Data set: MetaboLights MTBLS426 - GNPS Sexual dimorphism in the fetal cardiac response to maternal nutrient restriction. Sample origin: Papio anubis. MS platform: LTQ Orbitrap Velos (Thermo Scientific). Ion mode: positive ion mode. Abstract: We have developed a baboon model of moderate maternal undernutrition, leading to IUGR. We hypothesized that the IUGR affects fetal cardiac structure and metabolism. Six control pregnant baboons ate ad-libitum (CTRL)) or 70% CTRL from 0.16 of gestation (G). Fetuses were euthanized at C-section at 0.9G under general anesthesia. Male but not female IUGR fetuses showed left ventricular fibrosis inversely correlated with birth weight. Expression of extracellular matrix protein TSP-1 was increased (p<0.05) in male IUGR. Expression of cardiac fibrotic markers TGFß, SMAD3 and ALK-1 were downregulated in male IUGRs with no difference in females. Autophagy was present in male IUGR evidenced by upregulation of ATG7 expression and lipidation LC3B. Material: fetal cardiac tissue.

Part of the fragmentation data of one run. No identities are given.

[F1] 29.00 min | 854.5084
184.036 7
339.300 4
345.307 5
613.487 9
614.505 6
669.688 8
677.619 4
682.632 4
693.558 4
695.690 13
713.646 32
724.543 7
731.735 14
748.594 18
766.642 18
775.618 5
777.650 7
778.629 4
793.645 17
795.642 36
796.567 3
800.702 4
804.656 4
811.622 79
818.728 24
820.662 9
822.700 5
836.634 100

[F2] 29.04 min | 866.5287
95.085 10
121.065 9
149.060 6
155.009 5
159.081 7
163.075 14
164.079 9
177.092 5
184.073 100
185.078 4
187.075 6
205.086 7
341.305 38
342.308 43
343.311 18
395.315 15
396.319 16
397.323 8
440.343 4
441.345 5
481.388 17
534.388 5
535.387 10
547.391 9
563.392 7
564.399 15
565.399 31
573.405 7

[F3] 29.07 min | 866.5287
341.321 17
342.288 18
481.417 16
533.495 13
534.439 17
535.470 34
547.421 15
564.524 11
565.567 21
572.517 12
573.562 23
578.547 11
579.499 26
657.558 13
658.479 29
670.459 20
676.505 18
681.601 18
684.556 12
688.561 22
696.574 13
705.529 13
706.546 22
724.733 11
725.589 46
807.687 15
834.649 12
848.560 100

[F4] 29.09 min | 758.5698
184.007 100
518.356 2
573.550 16
617.652 4
634.760 5
740.564 14

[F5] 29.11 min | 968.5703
395.380 22
405.324 15
573.874 20
636.384 17
662.729 16
707.601 19
710.053 18
726.848 31
770.870 17
778.857 18
783.788 20
789.546 19
831.091 16
855.040 26
881.602 25
892.830 22
897.127 17
905.804 35
908.928 23
910.055 47
910.781 30
932.708 21
936.716 28
938.973 16
941.218 16
945.837 16
950.543 100
951.690 27

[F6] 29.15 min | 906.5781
184.037 7
392.300 24
408.293 8
605.695 7
606.633 6
622.444 24
668.573 10
674.586 33
688.621 24
699.625 7
716.632 62
717.620 41
721.739 9
728.603 14
742.625 13
746.545 100
754.612 48
760.561 48
765.690 12
772.714 5
790.640 8
819.641 9
846.651 27
847.593 9
860.744 8
870.596 5
872.744 7
888.654 84

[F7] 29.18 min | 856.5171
184.036 9
339.329 3
341.336 10
548.305 4
628.607 3
639.593 15
657.586 15
671.605 5
679.608 9
681.637 4
682.674 3
684.571 5
697.631 32
700.590 6
715.625 46
744.666 3
768.608 23
769.701 2
795.665 3
796.622 3
797.624 20
802.649 5
804.572 9
813.643 10
820.635 37
822.572 30
824.701 4
838.652 100

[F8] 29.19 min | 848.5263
121.065 3
125.000 2
129.055 3
149.060 3
155.010 3
159.080 2
163.075 4
173.081 4
177.091 3
184.073 100
185.077 3
205.086 4
248.128 12
294.315 10
297.133 6
341.305 5
392.292 7
688.417 4

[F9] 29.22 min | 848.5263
184.000 9
294.303 10
297.161 9
341.339 12
392.355 79
448.417 23
457.408 16
466.264 10
517.509 7
571.522 7
658.584 14
663.640 20
670.533 10
676.612 36
688.575 71
694.513 10
702.702 11
704.582 7
707.605 38
730.574 32
732.642 14
750.713 9
780.686 11
798.768 34
812.715 21
814.682 9
816.663 20
830.640 100

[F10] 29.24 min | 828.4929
184.073 100
313.273 5
341.305 11
439.342 4
645.508 9
653.482 3
656.391 5
669.469 3
681.376 4
687.483 4
740.451 3
769.492 8

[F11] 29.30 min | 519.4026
123.016 11
131.115 7
145.023 7
161.088 25
184.169 8
324.042 8
341.348 85
346.428 7
369.654 8
370.399 7
373.450 8
433.694 9
459.436 21
460.381 15
461.342 8
463.375 20
471.426 6
474.404 12
475.248 12
478.335 8
483.482 24
484.468 6
489.521 7
491.506 6
497.434 8
501.597 100
502.608 20
510.690 22

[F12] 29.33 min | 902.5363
341.412 17
390.313 8
543.445 11
580.577 11
586.500 29
587.642 20
603.603 24
618.503 8
641.609 10
642.638 8
699.783 16
706.569 9
717.612 31
724.582 9
730.650 8
738.613 11
754.555 17
761.724 11
815.592 11
842.679 18
843.692 22
844.722 10
852.636 11
859.682 13
866.566 14
868.679 32
870.574 9
884.637 100

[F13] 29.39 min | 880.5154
98.984 2
99.044 7
109.100 2
125.000 3
129.055 5
173.081 54
184.073 100
185.076 5
186.078 3
201.075 4
219.086 2
256.027 2
294.315 9
341.305 9
392.291 16
395.317 2
439.341 13
507.370 2
530.610 2
697.500 17
739.499 2
821.490 11
862.511 2

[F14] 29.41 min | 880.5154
294.346 11
329.271 4
392.377 100
439.470 20
466.533 5
485.331 4
489.405 8
564.524 12
595.927 6
596.686 5
642.561 5
690.631 6
695.694 11
702.587 5
708.656 10
714.611 7
720.506 6
739.657 28
764.684 5
780.651 5
820.779 7
821.693 42
826.807 4
837.700 6
844.759 21
846.831 7
848.731 9
862.804 77

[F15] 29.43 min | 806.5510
184.012 81
412.265 5
466.353 19
516.444 5
534.502 12
566.468 12
621.665 17
634.523 13
650.605 27
662.663 6
665.691 9
688.070 4
688.688 37
692.653 4
706.596 63
708.752 5
718.594 10
738.765 4
746.633 4
747.608 24
748.667 5
756.719 22
770.633 8
771.701 36
772.705 79
774.756 15
788.691 100
789.646 7

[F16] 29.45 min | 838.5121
184.046 6
341.345 5
653.709 21
655.615 5
679.599 16
697.602 100
738.522 6
777.536 7
778.687 2
779.626 44
780.621 2
794.599 3
795.530 13
802.620 21
820.633 81
821.559 2

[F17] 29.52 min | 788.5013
184.009 60
184.937 4
266.316 4
296.104 8
307.191 9
325.168 5
364.325 24
373.395 3
389.279 5
391.279 5
407.363 15
425.316 6
430.289 4
506.332 4
512.350 4
530.284 6
548.362 8
603.691 12
647.583 13
682.689 4
711.602 4
729.666 7
736.641 8
752.626 5
754.625 21
756.723 3
770.664 100
771.413 5

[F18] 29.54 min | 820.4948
173.060 3
184.088 5
225.149 3
263.204 3
296.168 6
313.290 4
314.139 5
342.105 6
364.290 100
390.275 3
417.499 4
453.464 3
457.301 7
518.417 3
536.401 10
580.389 4
582.451 8
588.419 4
602.604 3
635.616 9
679.626 22
697.779 4
760.684 3
761.591 9
777.704 5
784.739 8
786.673 4
802.631 68

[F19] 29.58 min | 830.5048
184.025 18
339.403 5
341.328 10
439.366 7
490.276 7
548.386 15
562.395 6
590.380 10
637.774 5
640.504 5
650.675 5
653.652 15
658.657 4
671.651 19
680.589 4
689.627 34
712.731 7
724.680 5
740.660 8
742.612 10
758.713 5
771.663 11
778.736 8
780.764 12
794.627 26
796.709 17
798.652 10
812.685 100

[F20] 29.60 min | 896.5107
341.320 37
395.432 9
439.455 100
449.439 7
453.421 9
485.457 26
493.480 9
499.499 9
562.476 10
580.569 16
583.616 15
626.555 7
640.518 7
706.355 11
711.770 9
724.572 28
755.622 63
770.614 8
778.643 11
796.388 7
808.636 7
819.635 9
836.781 19
837.618 76
853.501 10
860.752 7
864.744 21
878.655 58

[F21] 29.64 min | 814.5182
125.000 3
184.073 100
185.077 4
271.169 2
289.180 3
291.196 3
292.300 2
297.185 7
315.196 8
333.206 4
341.305 31
389.233 4
395.316 4
407.243 6
439.342 11
630.478 3
631.490 3
637.481 2
655.493 9
673.504 25

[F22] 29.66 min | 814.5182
184.004 12
341.327 19
390.334 6
407.326 3
439.492 3
464.379 5
482.355 8
548.359 2
574.464 3
580.421 4
591.526 3
629.739 8
637.621 3
655.590 20
673.587 100
674.533 3
753.519 5
754.585 7
755.592 5
762.707 2
770.589 6
778.577 22
780.634 9
795.838 9
796.653 88

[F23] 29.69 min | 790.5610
183.999 21
605.667 21
649.633 3
650.568 10
690.588 18
747.695 2
754.654 4
756.648 5
772.640 100
773.336 4

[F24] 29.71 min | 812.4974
184.021 40
341.414 4
364.387 7
388.421 6
431.320 9
544.441 5
554.410 4
572.320 9
627.691 32
629.734 9
640.599 7
653.692 11
671.675 52
751.604 6
752.692 12
753.626 89
754.621 4
760.716 7
762.787 4
768.770 7
769.717 6
776.699 24
778.784 8
779.708 24
780.728 15
793.609 4
794.768 100
795.675 7

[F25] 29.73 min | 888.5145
341.410 38
425.356 9
465.443 13
491.489 10
545.515 25
557.544 9
571.717 8
599.524 12
603.554 8
604.559 21
629.641 8
650.551 16
668.588 22
670.582 11
680.585 8
698.648 14
703.732 15
722.556 10
728.732 12
734.583 10
740.592 8
747.592 51
770.576 14
828.801 9
829.677 12
852.732 24
854.647 12
870.648 100

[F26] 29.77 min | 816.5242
183.998 13
392.405 4
425.362 7
576.552 2
631.854 2
657.619 5
675.675 21
676.630 5
686.687 3
716.681 4
757.601 4
780.663 13
782.763 2
798.702 100

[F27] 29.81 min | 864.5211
310.334 13
341.330 89
439.406 62
453.456 18
479.442 25
515.521 16
533.468 92
545.468 34
559.502 28
563.496 70
571.496 66
577.520 75
602.463 12
646.500 14
656.508 44
657.528 11
668.494 67
674.479 31
675.505 14
682.505 26
686.520 45
694.482 34
700.603 16
704.501 55
712.628 14
718.484 27
723.579 94
846.577 100

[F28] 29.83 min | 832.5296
184.068 6
341.331 32
492.418 4
493.577 6
573.514 55
591.493 51
602.499 6
616.506 5
637.644 4
655.619 18
657.661 7
673.613 53
676.636 4
678.576 8
691.618 54
696.541 20
714.559 19
732.705 5
753.655 4
771.653 4
773.678 4
774.756 4
778.646 10
780.707 14
796.614 50
798.589 95
800.612 6
814.659 100

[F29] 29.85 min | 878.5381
184.031 9
507.401 4
521.501 13
575.666 11
577.630 6
579.711 6
593.698 4
594.471 100
605.589 7
640.538 43
654.648 4
666.530 7
688.621 9
693.643 8
712.509 68
726.737 4
737.719 10
755.738 4
818.683 4
819.704 19
820.663 4
828.838 5
832.460 4
835.687 12
842.611 6
844.689 4
846.670 9
860.637 50

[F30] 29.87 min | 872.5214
184.146 10
333.277 4
363.370 4
391.330 4
392.384 49
463.474 5
481.432 9
588.510 6
601.466 4
604.413 5
686.551 4
687.707 10
700.703 13
713.636 4
731.649 23
736.536 3
754.611 18
804.652 8
812.760 10
813.755 9
814.780 4
822.710 20
829.670 4
836.696 25
838.796 5
840.791 17
854.717 100
855.804 7

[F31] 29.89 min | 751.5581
184.013 27
225.117 5
453.392 4
463.508 15
467.465 14
481.412 100
482.074 3
495.452 4
610.583 7
627.625 6
653.667 3
693.678 2
733.659 67
734.728 4

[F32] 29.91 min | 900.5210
425.441 32
465.514 8
557.558 8
585.659 20
616.337 34
632.517 8
639.654 16
640.657 24
663.646 10
672.504 9
679.655 15
688.735 8
697.731 24
715.648 55
734.603 9
740.537 15
752.812 9
795.783 9
813.733 13
840.789 27
841.753 18
848.803 8
864.730 30
866.748 25
868.466 17
869.243 11
882.704 100
883.868 12

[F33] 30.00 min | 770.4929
184.025 25
266.306 4
315.208 3
333.252 2
363.063 2
364.338 56
371.306 3
389.276 14
407.317 79
438.427 3
469.285 3
512.423 3
530.413 13
536.577 4
584.588 3
585.620 6
611.607 4
629.015 6
629.633 58
646.733 4
672.655 3
710.605 2
711.536 4
726.620 8
727.731 2
734.621 24
752.597 100
753.812 3

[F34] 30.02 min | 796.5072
184.024 13
315.316 2
364.429 2
389.323 5
390.414 16
392.404 3
405.375 7
407.300 22
433.361 5
530.374 3
556.503 3
573.669 4
611.645 7
637.698 6
655.664 38
678.571 2
698.751 3
708.680 3
737.631 16
752.527 2
753.627 4
760.713 15
762.669 2
764.718 2
777.996 9
778.664 100
779.600 5

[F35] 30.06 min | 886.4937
423.365 9
559.369 9
602.391 32
610.511 7
636.463 22
648.476 8
654.502 58
662.459 11
668.493 100
678.545 8
679.608 6
683.635 14
690.536 34
696.566 13
697.607 14
701.676 27
704.507 10
708.484 23
726.588 35
740.499 30
745.629 8
808.513 7
827.711 11
843.674 13
850.601 7
852.731 7
854.626 6
868.611 52

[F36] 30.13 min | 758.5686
184.011 100
496.414 3
518.344 5
573.676 8
617.651 11
660.664 3
699.638 3
740.574 17

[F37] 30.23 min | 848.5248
95.085 2
121.065 4
125.000 2
129.054 4
133.065 2
149.060 2
155.010 3
159.080 2
163.075 4
173.081 4
177.091 4
184.073 100
185.077 3
205.086 5
248.128 17
262.144 3
266.138 2
285.132 2
294.315 18
297.133 5
341.305 12
392.293 8
448.319 3
688.414 5

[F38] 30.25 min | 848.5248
184.021 8
341.358 11
390.170 8
391.337 6
392.331 54
439.382 6
448.320 18
457.317 11
466.211 10
571.642 6
577.569 6
658.571 11
663.648 10
670.550 12
676.596 14
688.532 100
694.556 6
702.552 19
707.602 22
730.586 8
732.570 14
780.601 11
789.705 5
798.686 9
812.693 12
814.674 8
816.708 9
830.622 73

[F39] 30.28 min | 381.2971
96.977 3
136.923 3
151.188 3
167.209 2
177.105 3
199.253 2
207.165 3
213.261 2
239.883 5
263.209 4
267.254 6
269.316 8
321.330 13
325.301 6
330.870 3
335.292 6
337.269 3
338.225 5
339.306 3
346.200 3
358.234 3
363.435 100
372.375 14

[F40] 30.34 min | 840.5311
184.038 7
373.209 6
391.301 3
392.379 5
431.339 5
449.416 4
536.497 3
554.397 4
556.411 5
572.326 7
655.641 28
681.614 14
697.784 3
699.603 84
700.557 3
740.616 4
778.678 3
779.626 4
780.704 7
781.642 31
796.647 5
797.604 7
804.618 22
806.637 4
808.631 6
822.033 7
822.680 100
823.514 4

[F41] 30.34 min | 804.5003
95.085 3
109.101 2
124.076 5
125.000 3
135.117 2
142.027 3
146.982 5
147.080 2
155.011 2
184.073 100
185.077 3
257.190 19
282.279 12
299.200 3
313.273 40
367.284 7
411.309 3
451.342 4
611.467 5
621.488 11
629.479 6
786.504 2

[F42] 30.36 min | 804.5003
184.042 20
282.255 27
313.280 46
364.354 7
411.465 51
534.503 19
552.414 7
611.564 17
619.580 18
621.576 9
627.568 15
629.707 9
645.615 11
663.677 19
681.714 9
706.519 10
709.554 10
727.493 11
734.798 10
745.545 44
752.631 24
761.429 9
768.700 10
770.669 27
772.734 20
785.674 14
786.645 100
787.724 8

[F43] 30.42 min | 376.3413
99.021 5
126.168 12
151.109 8
154.941 8
177.124 6
182.154 13
189.245 6
197.211 9
204.236 17
227.190 7
254.082 9
275.194 10
284.890 14
301.301 8
303.310 22
317.242 23
329.178 17
331.240 15
333.191 5
344.018 14
346.805 5
355.738 35
358.283 100
359.400 79
361.371 5
362.217 5
365.033 12
374.197 5

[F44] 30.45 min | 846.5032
184.018 23
341.333 10
364.318 9
390.310 51
392.293 7
439.533 9
480.474 5
580.494 6
608.495 5
620.514 11
634.640 9
661.685 10
680.626 6
686.491 7
687.730 5
688.612 16
705.643 24
728.562 10
756.677 8
774.745 6
778.793 5
786.677 9
787.751 6
796.780 24
810.692 16
812.746 13
814.734 19
828.674 100

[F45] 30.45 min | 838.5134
125.000 3
184.073 100
339.196 4
341.305 10
655.490 72
679.490 8
697.503 28
707.393 2
715.509 2
779.481 16
795.479 5

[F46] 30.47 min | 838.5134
184.077 7
341.357 5
390.323 4
554.401 3
572.391 3
651.790 2
652.712 2
653.685 35
655.753 12
679.719 13
697.622 100
698.408 4
708.586 4
715.657 4
738.722 2
750.766 3
775.898 3
777.573 6
778.816 6
779.656 85
784.697 2
794.660 7
795.640 20
802.704 25
804.778 3
806.665 4
820.619 90
821.408 4

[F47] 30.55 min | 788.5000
184.006 96
185.065 4
307.184 9
325.268 4
364.303 27
376.190 7
389.275 7
391.316 4
407.357 12
425.293 14
530.352 9
548.460 14
603.651 23
629.616 5
647.580 20
650.599 8
660.527 4
670.552 4
682.593 6
688.635 4
711.558 5
729.742 13
736.657 6
752.566 6
754.569 16
756.696 7
769.846 5
770.653 100

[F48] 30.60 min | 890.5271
184.013 10
341.303 22
425.365 18
467.572 15
479.322 18
513.621 15
547.576 10
559.630 18
571.640 12
589.500 18
597.525 16
606.543 13
658.678 14
670.532 11
672.661 11
682.541 10
694.568 19
700.538 26
701.700 11
712.630 9
730.556 32
731.445 9
738.685 8
744.561 17
749.595 51
854.769 17
858.807 12
872.643 100

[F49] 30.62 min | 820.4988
184.123 14
266.331 3
296.236 4
364.307 28
431.462 9
457.377 6
536.502 5
635.772 15
637.722 9
678.806 5
679.646 35
697.735 4
702.743 4
704.717 4
720.656 5
722.800 4
733.820 3
759.767 4
760.813 6
761.679 50
762.677 4
776.959 6
777.794 12
784.770 16
786.609 8
788.781 10
802.760 100
803.978 5

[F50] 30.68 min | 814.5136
125.000 2
184.073 100
185.077 2
297.185 2
315.195 4
341.304 10
407.241 2
630.477 3
631.487 2
655.492 4
673.503 12

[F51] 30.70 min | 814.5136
184.001 16
341.333 8
390.318 3
482.380 3
574.395 3
580.421 3
629.681 10
655.617 16
658.559 3
672.781 3
673.628 100
674.642 2
753.569 4
754.600 11
755.589 7
770.635 4
778.619 25
780.643 7
795.851 7
796.648 89
